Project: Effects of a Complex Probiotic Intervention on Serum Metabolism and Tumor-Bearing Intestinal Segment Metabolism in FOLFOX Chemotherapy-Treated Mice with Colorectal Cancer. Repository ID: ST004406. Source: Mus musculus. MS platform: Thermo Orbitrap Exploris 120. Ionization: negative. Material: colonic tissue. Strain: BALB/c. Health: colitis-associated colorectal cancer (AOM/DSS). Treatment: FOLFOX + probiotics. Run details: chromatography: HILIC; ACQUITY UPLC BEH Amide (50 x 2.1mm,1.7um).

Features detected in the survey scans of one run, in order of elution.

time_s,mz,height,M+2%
151,129.019,6.6e5,-
151,289.103,6.2e5,-
151,317.147,5.8e5,-
151,155.046,4.8e5,-
151,359.149,4.8e5,-
151,266.041,4.5e5,-
151,206.045,4.5e5,-
151,124.983,4.3e5,-
151,288.059,4.2e5,-
151,273.065,3.4e5,-
151,289.078,3.3e5,-
151,286.182,3.3e5,-
151,224.067,3.1e5,-
151,226.074,2.8e5,-
151,352.099,2.5e5,-
151,210.016,2.5e5,-
151,175.097,2.4e5,-
151,336.061,2.4e5,-
151,321.049,2.2e5,-
151,284.061,2.2e5,-
151,297.170,2.2e5,-
151,256.019,2.1e5,-
151,241.038,2.0e5,-
151,319.088,1.9e5,-
151,161.008,1.8e5,-
151,443.114,1.8e5,-
151,302.054,1.8e5,-
151,393.240,1.8e5,-
151,345.021,1.7e5,-
151,275.072,1.7e5,-
151,429.061,1.7e5,-
151,302.072,1.6e5,-
151,272.086,1.6e5,-
151,199.072,1.6e5,-
151,234.998,1.5e5,-
151,280.113,1.5e5,-
151,236.104,1.5e5,-
151,368.050,1.5e5,-
151,221.092,1.9e6,-
151,158.082,1.0e6,-
151,318.112,9.7e5,-
151,288.075,9.6e5,-
151,285.084,8.3e5,-
151,381.107,5.0e5,-
151,131.084,4.8e5,-
151,219.080,4.6e5,-
151,301.059,4.0e5,-
151,237.973,3.8e5,-
151,207.076,3.6e5,-
151,167.020,3.2e5,-
151,304.033,2.9e5,-
151,305.055,2.8e5,-
151,215.109,2.7e5,-
151,215.064,2.5e5,-
151,296.091,2.2e5,-
151,346.190,2.1e5,-
151,85.029,2.0e5,-
151,125.900,2.0e5,-
151,87.045,1.9e5,-
151,379.066,1.8e5,-
151,306.070,1.8e5,-
151,225.064,1.6e5,-
152,254.079,1.3e6,28
152,318.027,1.2e6,-
152,372.105,1.1e6,-
152,321.080,1.0e6,-
152,253.216,7.3e5,-
152,385.070,5.1e5,-
152,219.100,4.6e5,-
152,146.082,3.9e5,-
152,205.065,2.5e5,-
152,428.250,2.3e5,-
152,501.193,2.3e5,-
152,275.117,2.2e5,-
152,309.279,1.7e5,-
152,170.079,1.5e5,-
153,88.040,1.8e6,-
153,300.105,1.4e6,-
153,410.129,1.1e6,-
153,319.054,7.0e5,-
153,244.099,6.7e5,-
153,316.079,6.4e5,-
153,364.122,3.6e5,-
153,459.194,3.4e5,-
153,363.139,2.8e5,-
153,274.095,1.9e5,-
153,370.077,1.9e5,-
153,398.083,1.9e5,-
153,296.616,1.5e5,-
153,392.118,1.2e6,-
153,445.198,1.2e6,-
153,428.176,5.8e5,-
153,481.202,3.3e5,-
153,436.228,2.6e5,-
153,497.197,2.5e5,-
153,300.093,2.4e5,-
153,306.129,2.4e5,-
153,131.034,2.1e5,-
153,307.263,1.8e5,-
153,376.091,1.6e5,-
153,231.941,1.5e5,-
154,278.114,1.2e6,-
154,398.165,4.9e5,-
154,285.093,4.3e5,-
154,247.165,3.8e5,-
154,409.144,3.6e5,-
154,346.161,2.6e5,-
154,275.033,1.8e5,-
154,365.118,1.5e5,-
154,281.150,1.5e5,-
155,385.160,1.3e6,-
155,144.030,1.3e6,-
155,103.003,1.3e6,-
155,126.019,8.7e5,-
155,387.176,3.5e5,-
155,102.056,2.4e5,-
155,344.134,1.4e6,-
155,235.075,3.9e5,-
155,342.118,3.7e5,-
155,338.087,3.5e5,-
155,374.144,2.4e5,-
155,427.171,1.9e5,-
155,163.024,1.6e5,-
156,155.020,1.3e6,-
156,351.176,1.3e6,-
156,208.118,7.0e5,-
156,327.191,6.1e5,-
156,353.192,2.7e5,-
156,159.029,1.7e5,-
156,296.226,1.6e5,-
157,188.082,1.9e6,-
157,179.055,1.9e6,-
157,296.182,1.3e6,-
157,227.139,1.1e6,-
157,119.034,9.4e5,-
157,209.066,8.2e5,-
157,99.008,6.5e5,-
157,244.082,6.0e5,-
157,398.265,5.4e5,-
157,308.134,5.2e5,-
157,225.108,4.9e5,-
157,262.092,4.8e5,-
157,304.104,4.2e5,-
157,330.166,4.1e5,-
157,177.040,3.9e5,-
157,340.160,3.6e5,-
157,113.024,3.4e5,-
157,231.098,3.2e5,-
157,393.186,2.7e5,-
157,226.074,2.6e5,-
157,321.129,2.5e5,-
157,548.375,1.6e5,-
157,258.145,1.6e5,-
157,268.121,1.6e5,-
157,278.087,1.4e6,-
157,468.169,9.9e5,-
157,154.036,9.2e5,-
157,130.080,5.5e5,-
157,283.163,5.2e5,-
157,260.077,5.0e5,-
157,130.093,5.0e5,-
157,74.024,4.9e5,-
157,284.267,4.5e5,-
157,239.076,4.5e5,-
157,323.117,3.6e5,-
157,299.136,3.5e5,-
157,183.028,3.5e5,-
157,343.171,3.3e5,-
157,236.077,2.9e5,-
157,215.064,2.6e5,-
157,138.042,2.6e5,-
157,359.149,2.4e5,-
157,467.185,2.2e5,-
157,130.095,2.1e5,-
157,209.045,1.8e5,-
157,335.107,1.6e5,-
157,176.056,1.5e5,-
157,143.034,1.5e5,-
158,272.098,1.3e6,-
158,348.126,6.1e5,-
158,252.062,5.2e5,-
158,367.104,3.8e5,-
158,185.056,3.5e5,-
158,96.020,3.3e5,-
158,272.124,2.9e5,-
158,264.034,2.9e5,-
158,397.114,1.9e5,-
158,444.245,1.9e5,-
158,82.029,1.5e5,-
158,401.155,1.5e5,-
158,281.013,1.5e5,-
159,228.083,6.8e5,-
159,305.017,3.3e5,-
159,226.057,3.7e5,-
159,301.130,3.1e5,-
159,354.101,2.7e5,-
159,142.050,2.0e5,-
159,282.983,1.6e5,-
159,340.020,1.4e5,-
160,283.077,1.2e6,-
160,187.108,7.9e5,-
160,267.009,4.0e5,-
160,144.066,2.5e5,-
160,156.052,2.4e5,-
160,223.019,1.6e5,-
161,219.977,6.6e5,-
161,299.005,4.3e5,-
161,130.051,1.0e6,-
161,282.251,9.4e5,-
161,487.236,7.7e5,-
161,399.130,3.2e5,-
161,187.072,1.8e5,-
161,403.182,1.5e5,-
161,263.061,1.5e5,-
162,272.061,1.6e6,-
162,299.072,1.0e6,-
162,217.048,8.3e5,-
162,370.139,5.0e5,-
162,259.069,4.0e5,-
162,219.047,2.7e5,-
162,275.043,2.0e5,-
162,429.141,1.7e5,-
162,285.044,1.6e5,-
162,319.089,1.6e5,-
163,330.122,1.8e6,-
163,236.004,1.6e6,-
163,233.021,9.2e5,-
163,244.043,7.9e5,-
163,226.996,7.4e5,35
163,319.076,7.3e5,-
163,369.120,7.1e5,-
163,379.084,7.0e5,27
163,253.031,6.2e5,-
163,395.061,3.5e5,-
163,335.049,3.4e5,-
163,261.108,3.1e5,-
163,100.040,3.0e5,-
163,340.070,2.9e5,-
163,309.006,2.9e5,-
163,311.163,2.2e5,-
163,188.035,2.1e5,-
163,212.067,2.1e5,-
163,368.123,1.8e5,-
163,248.994,1.8e5,-
163,404.008,1.8e5,-
163,375.031,1.8e5,-
163,360.070,1.6e5,-
163,258.055,1.4e5,-
163,254.220,1.4e5,-
163,306.032,1.6e6,5
163,328.106,1.2e6,-
163,226.083,8.3e5,-
163,246.020,6.5e5,-
163,372.057,5.6e5,18
163,388.034,5.5e5,15
163,314.064,5.0e5,-
163,215.032,4.8e5,-
163,293.029,4.3e5,24
163,162.939,2.6e5,-
163,461.087,2.5e5,-
163,477.063,2.4e5,-
163,443.114,2.2e5,-
163,343.099,2.1e5,-
163,278.114,2.1e5,-
163,88.004,2.1e5,-
163,312.049,1.8e5,-
163,251.078,1.8e5,-
163,316.061,1.6e5,-
163,391.008,1.5e5,-
163,255.046,1.5e5,-
164,258.145,8.3e5,-
164,211.001,3.7e5,-
164,357.107,2.4e5,-
164,275.053,2.0e5,-
164,470.035,2.0e5,-
164,365.130,1.8e5,-
164,448.043,1.5e5,-
165,173.093,7.1e5,-
165,267.098,5.0e5,-
165,203.999,3.6e5,-
165,359.013,3.3e5,-
165,235.973,3.1e5,-
165,309.111,2.0e5,-
165,381.006,1.9e5,-
165,174.992,1.7e5,-
165,543.277,1.7e5,-
165,187.108,1.6e6,-
165,283.028,5.8e5,-
165,167.020,3.7e5,-
165,234.975,3.0e5,-
165,116.928,2.0e5,-
165,343.036,2.0e5,-
166,203.103,8.0e5,-
166,410.155,4.9e5,-
166,137.035,4.9e5,-
166,209.948,4.0e5,-
166,160.061,2.2e5,-
166,213.124,2.0e5,-
167,403.101,1.5e6,-
167,535.169,1.0e6,-
167,351.097,3.2e5,-
167,433.068,1.7e5,-
167,235.082,1.4e5,-
167,306.085,4.7e5,-
167,886.080,3.5e5,-
167,1018.083,3.3e5,-
167,199.072,2.7e5,-
167,1074.601,2.7e5,-
167,1081.589,2.6e5,-
167,1148.096,2.0e5,-
167,298.023,1.7e5,-
167,134.894,1.5e5,-
168,1186.628,1.4e6,73
168,79.957,1.2e6,-
168,338.011,1.1e6,9
168,374.035,7.6e5,-
168,1072.603,3.4e5,-
168,83.231,3.2e5,-
168,158.045,3.2e5,-
168,97.122,3.0e5,-
168,1128.115,3.0e5,-
168,1197.617,2.5e5,-
168,628.056,2.1e5,-
168,893.069,2.1e5,-
168,503.041,2.0e5,-
168,814.581,1.7e5,-
168,111.013,1.6e5,-
168,1143.599,1.5e5,-
168,1018.583,1.5e5,-
169,874.593,1.6e6,27
169,937.100,1.5e6,-
169,999.607,1.3e6,32
169,1124.622,1.1e6,-
169,185.021,1.0e6,-
169,125.006,1.0e6,-
169,1187.128,8.5e5,-
169,125.004,4.0e5,-
169,753.071,3.4e5,-
169,211.039,2.6e5,-
169,955.576,2.4e5,-
169,947.589,4.5e5,-
169,885.082,4.2e5,-
169,1010.096,4.1e5,-
169,316.033,3.9e5,-
169,1135.611,2.8e5,-
169,1143.097,2.7e5,-
169,956.575,2.6e5,-
169,166.029,2.4e5,-
169,885.583,2.2e5,-
169,1080.591,2.0e5,-
169,822.575,1.9e5,-
169,894.067,1.9e5,-
170,181.028,1.2e6,-
170,260.022,7.4e5,-
170,205.064,5.0e5,-
170,1135.109,4.8e5,54
170,74.024,4.3e5,-
170,116.035,4.0e5,-
170,1146.098,3.5e5,-
170,914.041,2.2e5,-
170,244.129,2.2e5,-
170,1198.117,1.8e5,-
170,277.216,1.7e5,-
170,291.043,1.6e5,-
170,1155.085,1.6e5,-
171,771.057,1.1e6,36
171,896.071,7.5e5,-
171,662.017,7.1e5,-
171,787.031,6.6e5,38
171,346.989,5.4e5,-
171,304.069,3.3e5,-
171,648.038,3.3e5,-
171,1037.059,3.0e5,47
171,427.125,2.9e5,-
171,331.263,2.9e5,-
171,447.127,2.4e5,-
171,647.041,1.8e5,-
171,367.104,1.8e5,-
171,521.034,1.5e6,18
171,537.005,1.0e6,24
171,646.045,9.8e5,-
171,242.051,6.9e5,-
171,308.098,4.5e5,-
171,322.113,3.7e5,-
171,187.002,2.6e5,-
171,396.187,2.4e5,-
171,934.025,1.9e5,-
171,918.050,1.7e5,-
171,329.248,1.5e5,-
172,396.004,1.6e6,28
172,327.232,1.1e6,-
172,411.981,9.5e5,15
172,275.031,9.4e5,-
172,320.061,8.6e5,-
172,368.118,8.4e5,-
172,227.960,8.4e5,-
172,331.011,8.0e5,21
172,293.175,6.2e5,-
172,558.982,5.5e5,-
172,302.051,5.2e5,-
